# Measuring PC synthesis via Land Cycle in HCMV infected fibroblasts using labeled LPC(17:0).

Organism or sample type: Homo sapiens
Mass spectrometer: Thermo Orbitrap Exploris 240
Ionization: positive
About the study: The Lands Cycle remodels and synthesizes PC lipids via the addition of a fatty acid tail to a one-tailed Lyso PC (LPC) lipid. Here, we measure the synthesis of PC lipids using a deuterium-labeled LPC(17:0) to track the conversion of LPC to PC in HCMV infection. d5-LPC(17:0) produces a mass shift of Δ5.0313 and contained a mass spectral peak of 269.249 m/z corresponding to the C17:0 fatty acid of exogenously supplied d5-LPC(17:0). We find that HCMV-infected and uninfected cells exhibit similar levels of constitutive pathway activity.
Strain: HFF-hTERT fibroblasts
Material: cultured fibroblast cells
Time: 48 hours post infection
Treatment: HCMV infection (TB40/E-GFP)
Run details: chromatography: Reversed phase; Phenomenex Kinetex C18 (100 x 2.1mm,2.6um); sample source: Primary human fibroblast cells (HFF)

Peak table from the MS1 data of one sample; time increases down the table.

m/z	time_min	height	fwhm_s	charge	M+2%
853.6470	7.70	6.9e5	4	-	-
1490.1033	7.70	6.0e5	4	-	-
1529.1343	7.71	9.8e5	11	-	-
1540.1318	7.71	7.4e5	5	1	-
1559.1808	7.71	5.0e5	6	-	-
1325.8672	7.72	9.1e5	3	-	-
797.6166	7.72	5.5e5	5	-	-
285.2983	7.72	3.7e5	5	-	-
806.6061	7.73	1.2e6	8	-	-
1577.2261	7.73	9.2e5	11	-	-
1556.2363	7.73	7.7e5	2	-	-
638.6546	7.74	8.3e5	4	-	-
1560.2662	7.75	7.0e5	5	-	-
1505.1661	7.75	6.8e5	4	-	-
841.6475	7.76	1.1e6	10	-	-
1481.1681	7.76	1.1e6	5	1	51
757.5921	7.76	8.2e5	11	-	-
788.1071	7.76	7.0e5	7	-	-
1544.1727	7.76	6.8e5	4	-	-
718.5408	7.76	4.6e5	11	-	-
1151.8136	7.77	8.5e5	4	1	-
684.6129	7.77	6.6e5	6	-	-
725.5291	7.79	1.1e6	6	-	-
426.3659	7.79	7.7e5	4	-	-
619.4905	7.79	7.4e5	5	-	-
864.5696	7.79	7.0e5	8	-	-
817.5887	7.79	6.6e5	5	-	-
799.0992	7.79	6.3e5	8	-	-
814.5584	7.79	5.1e5	7	-	-
823.6681	7.79	5.0e5	16	-	-
1532.1715	7.80	6.3e5	7	-	-
869.6006	7.80	5.1e5	7	-	-
706.5377	7.80	4.4e5	11	-	-
767.5766	7.82	8.6e5	5	-	-
705.5585	7.84	8.3e5	7	-	-
1502.1533	7.84	6.7e5	4	-	-
1526.1505	7.84	6.7e5	5	1	-
781.5541	7.84	5.2e5	7	-	-
736.5760	7.84	5.0e5	7	-	-
806.5690	7.84	4.9e5	4	1	-
844.6063	7.84	4.8e5	8	-	-
1195.8188	7.84	4.6e5	4	-	-
799.5446	7.85	5.6e5	5	-	-
863.6348	7.86	5.4e5	13	-	-
793.5963	7.86	3.1e5	5	-	-
404.2070	7.86	2.2e5	8	-	-
576.5326	7.87	1.1e6	3	1	-
536.5399	7.87	7.0e5	4	-	-
849.6199	7.87	4.1e5	4	-	-
664.6099	7.87	3.7e5	3	-	-
809.6226	7.87	3.4e5	15	-	-
798.5418	7.88	1.1e6	6	-	-
690.5430	7.88	7.2e5	4	1	-
1111.7913	7.88	5.0e5	4	-	-
1132.7692	7.88	4.1e5	2	-	-
745.5614	7.88	3.1e5	4	-	-
668.5817	7.88	3.1e5	4	-	-
832.2403	7.88	2.8e5	5	-	-
1349.8640	7.88	2.7e5	3	-	-
770.6424	7.89	6.5e5	12	-	-
607.4334	7.89	4.7e5	4	-	-
419.3155	7.89	2.8e5	15	-	-
613.5151	7.90	7.0e5	6	-	-
1522.1191	7.90	3.8e5	5	1	-
510.5244	7.90	3.8e5	4	-	-
369.3516	7.90	3.4e5	5	-	-
536.1656	7.90	2.4e5	13	-	-
1159.7878	7.91	5.5e5	5	1	-
717.5891	7.91	2.5e5	7	-	-
1498.1207	7.92	9.2e5	4	1	37
1356.9086	7.92	8.9e5	5	1	-
968.7007	7.92	6.8e5	4	1	-
692.5583	7.92	5.9e5	7	1	-
569.4776	7.92	5.8e5	4	-	-
1540.1333	7.92	4.9e5	7	1	95
1153.8308	7.92	3.8e5	4	-	-
1136.8017	7.93	1.2e6	7	1	26
1144.7687	7.93	9.8e5	4	1	39
667.6711	7.93	8.8e5	4	1	-
862.6322	7.93	8.7e5	13	-	-
588.5321	7.93	5.7e5	6	-	-
623.5829	7.93	4.5e5	4	-	-
790.5326	7.93	4.1e5	3	-	-
1546.1789	7.93	3.5e5	3	-	-
719.5417	7.93	3.5e5	6	-	-
1524.1299	7.93	2.7e5	8	-	-
799.6336	7.93	2.5e5	7	-	-
847.6895	7.94	7.1e5	4	1	-
1538.1129	7.94	5.9e5	3	-	-
758.6508	7.94	4.0e5	2	-	-
1293.8772	7.94	3.9e5	4	-	-
531.4451	7.94	3.8e5	7	-	-
820.6540	7.94	2.3e5	8	-	-
466.2583	7.94	2.1e5	10	-	-
1515.1188	7.95	9.6e5	3	1	-
1387.8749	7.95	6.1e5	6	1	-
843.6629	7.95	5.7e5	13	-	-
1520.1613	7.95	4.9e5	3	1	-
609.5928	7.95	4.8e5	2	-	-
1486.1185	7.95	4.0e5	4	1	-
1556.1604	7.95	3.9e5	7	1	99
824.6697	7.95	2.9e5	7	-	-
888.6476	7.95	2.8e5	12	-	-
784.5245	7.95	2.4e5	5	-	-
1534.1798	7.96	7.5e5	5	1	64
844.6663	7.96	5.0e5	9	-	-
596.5247	7.96	4.7e5	4	-	-
818.6027	7.96	4.6e5	12	1	-
338.3418	7.96	4.4e5	845	-	-
818.5667	7.96	3.4e5	9	-	-
572.4880	7.96	3.0e5	6	-	-
437.2727	7.96	2.9e5	5	-	-
849.6196	7.96	2.8e5	10	-	-
850.6316	7.97	9.9e5	7	1	-
558.5091	7.97	8.2e5	4	-	-
808.6208	7.97	7.4e5	5	-	-
642.6027	7.97	6.1e5	4	1	-
763.5436	7.97	5.5e5	4	-	-
1559.1818	7.97	3.8e5	7	-	-
860.6141	7.97	3.6e5	11	-	-
855.6633	7.97	3.4e5	12	-	-
739.5997	7.97	1.9e5	10	-	-
662.6077	7.98	9.6e5	5	1	-
523.4719	7.98	6.6e5	5	1	-
1170.7846	7.98	6.0e5	4	-	-
1366.8998	7.98	3.7e5	4	-	-
1073.8548	7.98	3.5e5	4	-	-
626.5175	7.98	2.6e5	3	-	-
563.4644	7.99	4.0e5	5	-	-
575.5398	7.99	2.0e5	4	-	-
800.5563	8.00	7.5e5	4	-	-
1577.2303	8.00	6.4e5	7	-	-
601.4815	8.00	2.2e5	4	-	-
736.5764	8.00	1.8e5	7	-	-
1504.1679	8.01	4.1e5	4	1	-
1171.7876	8.01	3.8e5	5	-	-
745.5589	8.01	3.0e5	10	-	-
784.6662	8.01	2.6e5	5	-	-
819.5698	8.01	2.6e5	4	-	-
790.5584	8.02	9.1e5	17	-	-
868.5571	8.02	2.6e5	9	-	-
1576.2256	8.04	5.9e5	7	-	-
826.5738	8.04	5.2e5	10	1	38
831.6945	8.04	3.1e5	8	-	-
520.3630	8.04	2.7e5	15	-	-
828.6912	8.04	2.1e5	4	-	-
878.5853	8.05	1.0e6	8	1	29
811.1002	8.05	5.8e5	7	1	-
1363.8806	8.05	2.8e5	4	-	-
872.5686	8.05	2.7e5	6	-	-
574.5555	8.05	1.9e5	6	-	-
806.5671	8.06	9.1e5	6	1	-
795.5715	8.06	4.9e5	9	-	-
602.5177	8.06	3.8e5	4	-	-
896.5787	8.06	2.2e5	8	-	-
764.5558	8.07	3.0e5	5	-	-
574.4863	8.07	2.9e5	4	-	-
639.4955	8.07	2.3e5	5	-	-
886.5746	8.07	2.0e5	2	-	-
719.6049	8.07	1.9e5	6	-	-
778.6548	8.07	1.6e5	4	-	-
869.5600	8.07	1.6e5	6	-	-
592.5656	8.07	1.6e5	4	-	-
861.6175	8.07	1.2e5	4	-	-
1146.7842	8.08	7.9e5	4	1	-
537.3946	8.08	6.9e5	4	1	-
809.6510	8.08	4.1e5	7	-	-
634.5402	8.08	3.8e5	7	1	-
948.7341	8.08	3.5e5	4	1	-
883.6181	8.08	2.8e5	9	-	-
568.3631	8.08	2.1e5	9	-	-
737.5851	8.08	1.5e5	14	-	-
584.5249	8.09	1.1e6	7	1	-
794.5685	8.09	9.8e5	10	-	-
589.4803	8.09	8.3e5	6	1	-
1124.8026	8.09	7.3e5	5	1	28
895.5758	8.09	3.5e5	9	-	-
766.6547	8.09	3.3e5	4	-	-
970.7164	8.09	3.1e5	3	-	-
718.6342	8.09	2.7e5	8	-	-
816.1248	8.09	2.1e5	4	-	-
816.5481	8.09	1.7e5	3	-	-
832.6074	8.09	1.6e5	5	-	-
998.7439	8.09	1.2e5	5	-	-
668.6188	8.10	9.6e5	7	1	13
669.6868	8.10	3.7e5	4	-	-
798.5371	8.10	3.7e5	4	-	-
590.5482	8.10	3.5e5	4	-	-
889.6443	8.10	2.7e5	9	-	-
726.5414	8.10	2.4e5	9	-	-
824.1075	8.10	1.5e5	4	-	-
905.6031	8.10	1.2e5	6	-	-
549.4875	8.12	7.5e5	6	1	-
704.5579	8.12	5.3e5	7	1	-
862.5720	8.12	4.4e5	4	1	55
550.5551	8.12	2.2e5	4	-	-
1172.7991	8.13	4.6e5	4	1	-
1375.8813	8.13	2.2e5	4	1	-
646.6131	8.13	1.9e5	4	-	-
1354.9041	8.13	1.8e5	3	-	-
